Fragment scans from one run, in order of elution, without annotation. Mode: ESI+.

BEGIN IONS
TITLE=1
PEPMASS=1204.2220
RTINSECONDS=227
267.1774 68
281.1519 385
282.1837 84
298.9087 102
325.0651 82
341.1339 208
342.1627 57
355.1808 757
356.1554 205
357.1755 105
358.7584 76
429.1470 999
430.0881 293
431.2096 152
503.1274 438
504.1621 151
505.2412 86
577.0009 50
1185.0562 51
1186.0045 43
END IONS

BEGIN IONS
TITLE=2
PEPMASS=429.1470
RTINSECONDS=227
341.0277 999
342.0309 250
343.0834 103
358.8358 329
359.8775 114
END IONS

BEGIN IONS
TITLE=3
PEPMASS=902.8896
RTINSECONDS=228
601.6247 327
602.8168 169
603.6396 999
604.6537 371
605.6492 46
883.8906 198
884.9191 115
885.8884 160
886.8950 82
END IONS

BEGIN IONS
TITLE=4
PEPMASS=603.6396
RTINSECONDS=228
121.1121 64
135.1081 208
151.1069 77
161.1529 42
163.1634 59
245.3050 68
265.2931 976
266.3220 96
303.3434 58
337.2755 120
339.3629 999
509.5577 83
527.6404 165
528.6373 65
529.5690 240
530.7369 95
545.6252 205
546.6975 98
547.6121 43
583.6400 123
585.7078 54
601.6067 867
END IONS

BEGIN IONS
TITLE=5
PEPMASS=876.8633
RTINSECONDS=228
575.6357 237
576.8193 151
577.6431 999
578.6161 310
579.6354 46
601.6384 190
602.6898 95
603.7397 572
604.6728 162
857.8149 145
858.8218 90
859.8474 125
860.9668 62
END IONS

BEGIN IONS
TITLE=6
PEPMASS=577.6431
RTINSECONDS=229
151.0976 52
237.2158 83
239.1069 210
247.2190 145
265.3105 999
303.3622 45
319.3742 196
339.3596 220
503.6044 104
504.6086 55
575.5677 592
END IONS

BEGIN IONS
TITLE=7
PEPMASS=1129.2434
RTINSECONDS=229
267.0784 113
269.1497 40
281.0780 257
282.1288 59
298.8240 85
325.0184 63
341.0399 210
342.2023 59
355.1666 999
356.2015 213
357.1928 85
358.8078 78
429.1747 938
430.1473 312
431.1874 128
503.0695 226
504.0801 75
577.0573 41
1110.9014 45
END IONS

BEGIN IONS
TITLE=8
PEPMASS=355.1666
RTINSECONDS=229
267.0488 999
268.0620 220
269.1519 169
285.1124 977
286.1463 206
287.1256 129
338.9757 146
END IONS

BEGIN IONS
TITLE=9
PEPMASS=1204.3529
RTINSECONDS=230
267.0703 73
281.1789 411
282.1965 94
283.1873 51
298.8587 98
325.0749 104
341.1176 222
342.1018 57
355.1675 755
356.1711 230
357.1283 94
358.6539 77
429.1129 999
430.1566 359
431.1799 197
503.1213 459
504.1887 200
505.1750 97
1184.8953 74
1186.0085 57
END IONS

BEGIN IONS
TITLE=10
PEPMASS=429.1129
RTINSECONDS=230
341.0307 999
342.0733 264
343.0951 99
358.2448 66
358.8643 288
359.8293 114
END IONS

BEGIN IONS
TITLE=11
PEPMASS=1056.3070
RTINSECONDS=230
267.0268 121
281.1754 350
282.1376 91
283.2207 41
298.9110 95
325.0568 48
341.1074 111
355.1520 999
356.1126 273
357.1087 140
429.1265 524
430.1093 172
431.1846 74
503.0808 331
504.1859 145
505.1735 57
576.9828 61
1037.0090 57
END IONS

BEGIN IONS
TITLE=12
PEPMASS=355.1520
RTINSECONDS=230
73.0905 62
267.1142 999
268.0428 219
269.0893 291
285.0846 877
286.0525 225
287.0332 55
339.1253 71
340.1363 86
END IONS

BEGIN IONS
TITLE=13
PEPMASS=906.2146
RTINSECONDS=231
267.0821 42
281.1146 118
298.8206 41
341.0849 215
342.0859 57
355.1768 569
356.1479 124
358.9882 75
429.1334 999
430.0883 284
503.0906 54
603.8187 414
604.6334 499
605.6498 346
606.6671 97
607.6797 51
886.8787 157
887.8561 62
888.8340 65
889.9453 48
END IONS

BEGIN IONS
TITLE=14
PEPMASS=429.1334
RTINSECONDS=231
341.0466 999
342.0644 179
358.3112 73
358.9640 345
359.9413 81
END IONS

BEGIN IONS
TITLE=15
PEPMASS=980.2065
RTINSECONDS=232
267.1102 63
281.1432 631
282.1552 95
298.8871 192
325.0592 59
341.1525 248
342.1250 47
355.1858 427
356.1332 88
358.9736 74
415.1031 46
429.0931 999
430.2476 261
503.0839 626
504.1973 179
962.9275 48
END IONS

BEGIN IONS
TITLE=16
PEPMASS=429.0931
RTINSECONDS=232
341.1066 999
342.0817 211
358.8445 384
359.8687 83
END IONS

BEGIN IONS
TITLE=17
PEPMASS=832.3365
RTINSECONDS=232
267.0543 84
281.0969 214
282.1221 46
285.1143 40
298.8589 62
341.1676 47
355.1847 999
356.1498 227
429.1970 122
503.1473 116
504.1744 44
END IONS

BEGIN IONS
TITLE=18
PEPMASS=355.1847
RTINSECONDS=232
267.0709 999
268.2341 180
269.1732 130
285.0857 502
286.1260 71
339.2777 82
END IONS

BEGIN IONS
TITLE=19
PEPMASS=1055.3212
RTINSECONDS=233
267.1268 101
281.1791 372
282.1505 85
285.1334 50
298.9448 121
325.2419 43
341.0769 121
355.1477 999
356.0930 247
357.1119 102
415.0843 44
429.0926 479
430.1562 147
431.1628 67
503.1454 332
504.2003 127
505.1498 48
577.1187 52
END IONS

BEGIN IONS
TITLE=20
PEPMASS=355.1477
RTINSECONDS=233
73.0542 48
267.0986 999
267.9971 223
269.1014 167
285.0784 507
286.0288 68
340.1616 96
END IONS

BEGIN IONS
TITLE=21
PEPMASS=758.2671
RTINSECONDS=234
221.1112 50
281.0977 999
282.1013 207
283.1630 53
298.8694 286
299.9865 65
341.0994 160
355.2593 130
358.7470 54
415.1711 80
429.1758 468
430.1461 142
503.0729 595
504.0689 245
505.0810 48
END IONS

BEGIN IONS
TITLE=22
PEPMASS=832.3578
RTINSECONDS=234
267.0375 79
281.1481 202
284.9842 49
298.9277 64
341.1279 41
355.2194 999
356.2702 236
429.1672 111
503.1317 106
END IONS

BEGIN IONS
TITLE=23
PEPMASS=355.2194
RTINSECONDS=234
267.2104 999
268.0084 214
269.0760 67
285.0245 816
286.1600 111
339.1744 83
END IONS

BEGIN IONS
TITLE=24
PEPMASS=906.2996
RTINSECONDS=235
267.0629 53
281.1400 99
341.0586 184
342.0719 48
355.1113 551
356.1887 130
358.8820 69
429.1364 999
430.1966 279
503.1580 41
603.6516 87
604.7322 159
605.6909 89
886.7733 52
887.7678 46
888.8403 52
END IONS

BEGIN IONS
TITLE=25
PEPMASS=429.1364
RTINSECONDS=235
341.0628 999
342.0913 221
358.7946 373
359.8735 54
END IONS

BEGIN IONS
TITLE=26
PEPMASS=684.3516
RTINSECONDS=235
341.1418 164
342.1550 46
355.1615 206
356.1466 52
358.8981 61
383.4102 100
411.3445 102
429.1656 999
430.2021 343
439.4545 127
467.4893 171
495.5383 48
523.4814 51
END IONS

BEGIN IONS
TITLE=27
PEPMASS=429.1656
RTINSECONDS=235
341.1419 999
342.0827 209
358.8076 414
360.0368 100
END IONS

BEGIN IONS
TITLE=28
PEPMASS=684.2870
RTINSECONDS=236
341.0809 144
342.0591 41
355.1084 180
356.1467 42
358.9078 56
383.3246 98
411.4056 82
429.1253 999
430.1606 318
467.5172 146
495.5080 41
523.4709 55
END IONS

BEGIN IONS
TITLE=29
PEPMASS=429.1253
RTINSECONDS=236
341.0993 999
342.1911 230
358.2336 67
358.9002 341
360.0168 110
END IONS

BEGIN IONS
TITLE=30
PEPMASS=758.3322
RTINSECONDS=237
221.2404 47
281.1266 999
282.1312 228
283.0976 58
298.9284 343
299.9734 65
341.0664 152
355.1657 139
358.7536 66
415.2493 69
429.1843 523
430.2327 158
431.2685 45
503.1618 547
504.1509 221
505.1949 70
END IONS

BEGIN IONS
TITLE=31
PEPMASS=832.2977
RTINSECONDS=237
267.0597 87
281.1133 208
282.1347 45
285.0435 45
298.9331 78
355.1761 999
356.2386 228
429.1462 107
503.0450 105
END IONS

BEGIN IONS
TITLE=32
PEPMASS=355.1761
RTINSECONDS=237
73.0478 49
267.0834 999
268.1716 221
268.9736 85
285.1374 628
286.1515 123
339.1924 173
END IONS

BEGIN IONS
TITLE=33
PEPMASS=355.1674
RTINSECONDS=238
267.1058 999
268.0546 185
268.9775 87
285.1212 712
286.1362 204
339.1694 115
END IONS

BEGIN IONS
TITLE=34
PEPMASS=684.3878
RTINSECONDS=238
341.1580 168
355.1609 179
356.1528 52
358.8453 67
383.3687 90
429.0890 999
430.0874 321
439.4796 84
467.5390 105
END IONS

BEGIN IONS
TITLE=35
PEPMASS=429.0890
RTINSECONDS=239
341.0465 999
342.0749 218
358.8119 451
359.8800 99
END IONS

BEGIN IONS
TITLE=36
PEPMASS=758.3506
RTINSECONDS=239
221.1483 42
281.1694 999
282.1540 207
283.0612 68
298.9427 341
299.9960 63
341.1138 150
355.2194 129
356.1309 40
358.8841 65
415.0702 66
429.0922 463
430.1342 155
431.1893 57
503.1885 610
504.1539 222
505.1413 68
755.8229 57
END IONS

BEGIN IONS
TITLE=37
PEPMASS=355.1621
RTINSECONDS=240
73.0116 63
267.0416 999
268.1183 202
269.1089 160
285.0817 627
286.1028 99
339.1395 137
END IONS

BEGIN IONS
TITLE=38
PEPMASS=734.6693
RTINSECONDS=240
187.0963 138
227.1903 102
275.2916 81
309.2858 119
310.2893 44
311.3644 44
431.4960 61
443.3972 449
457.4354 53
499.4861 55
531.6301 100
567.4709 70
635.4908 77
699.7209 53
717.5992 999
718.7529 195
END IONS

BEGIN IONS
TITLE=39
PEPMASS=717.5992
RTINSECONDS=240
187.1636 782
201.2354 215
227.2639 510
255.2409 205
257.2565 139
259.2338 116
281.1320 173
283.2567 142
295.1193 124
325.2459 122
363.4124 175
381.2359 123
407.2939 153
421.4883 141
431.5264 175
441.5410 125
457.2297 167
471.3603 200
475.5356 132
513.4664 129
517.6886 173
525.3472 230
531.6562 999
537.6364 203
539.3535 226
543.6426 356
567.5472 428
579.3884 176
593.6664 249
605.6771 194
607.6521 261
635.6810 442
647.5908 166
661.6042 254
699.8368 506
715.7213 232
END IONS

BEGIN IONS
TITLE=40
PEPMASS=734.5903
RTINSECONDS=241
187.1809 144
227.1627 117
253.1062 40
275.3430 72
309.3224 109
310.3116 45
311.3892 69
363.3107 40
431.4577 51
443.4131 471
457.3566 40
499.5399 55
531.4923 80
567.6180 82
623.7994 48
635.6041 65
699.7201 56
717.5673 999
718.6721 216
END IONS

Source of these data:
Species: Halococcoides cellulosivorans
Instrument: LTQ XL
Study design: Intact polar lipids of halo(alkali)philic archaea from hypersaline lakes were profiled, one run per strain. The design is a survey of lipid composition across species, with no experimental treatment.
This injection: material: archaeal biomass lipid extract; setting: hypersaline lake isolate
Title: Lipidome of archaea From Hypersaline Lakes2
MassIVE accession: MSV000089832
